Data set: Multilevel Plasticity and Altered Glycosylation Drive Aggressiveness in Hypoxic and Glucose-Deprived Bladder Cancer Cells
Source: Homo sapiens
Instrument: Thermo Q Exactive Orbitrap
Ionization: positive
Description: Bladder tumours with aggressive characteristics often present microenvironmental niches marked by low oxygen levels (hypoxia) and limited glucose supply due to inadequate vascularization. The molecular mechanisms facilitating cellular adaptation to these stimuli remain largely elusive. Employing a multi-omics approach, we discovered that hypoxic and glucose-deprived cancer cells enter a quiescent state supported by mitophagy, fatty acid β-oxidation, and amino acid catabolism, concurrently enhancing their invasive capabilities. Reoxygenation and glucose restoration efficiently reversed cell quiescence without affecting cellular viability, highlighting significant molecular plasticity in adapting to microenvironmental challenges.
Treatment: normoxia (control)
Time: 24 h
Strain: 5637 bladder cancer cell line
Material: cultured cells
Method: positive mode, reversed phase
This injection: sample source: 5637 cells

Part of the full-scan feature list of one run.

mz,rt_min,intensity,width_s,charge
109.011,17.41,6.7e4,12,-
264.873,17.41,6.4e4,10,-
113.960,17.44,1.5e5,21,-
92.523,17.46,9.7e4,36,-
112.095,17.46,8.0e4,37,-
98.516,17.48,8.1e4,24,-
231.055,17.48,7.0e4,9,-
114.124,17.48,5.6e4,10,-
130.971,17.50,9.1e4,18,-
259.050,17.50,7.5e4,17,-
120.028,17.50,7.3e4,10,-
207.985,17.50,6.0e4,10,-
205.159,17.50,5.9e4,12,-
168.124,17.52,6.2e4,19,-
88.024,17.54,8.1e4,17,-
160.970,17.54,6.5e4,21,-
90.009,17.59,2.1e5,27,-
113.960,17.59,1.6e5,24,-
141.954,17.61,7.2e4,12,-
136.084,17.61,6.2e4,13,-
204.138,17.61,6.1e4,10,-
115.539,17.63,9.1e4,18,-
195.994,17.63,8.0e4,15,-
184.986,17.63,7.8e4,27,-
127.047,17.63,7.4e4,22,-
156.138,17.63,5.9e4,10,-
98.516,17.65,7.5e4,8,-
117.103,17.65,7.0e4,23,-
179.143,17.67,8.1e4,20,-
119.040,17.69,6.5e4,30,-
302.145,17.69,6.1e4,10,-
264.873,17.71,6.9e4,21,-
111.040,17.76,7.2e4,18,-
114.124,17.76,6.5e4,8,-
195.138,17.76,5.9e4,13,-
113.966,17.84,3.4e5,6,-
102.536,17.89,8.8e4,13,-
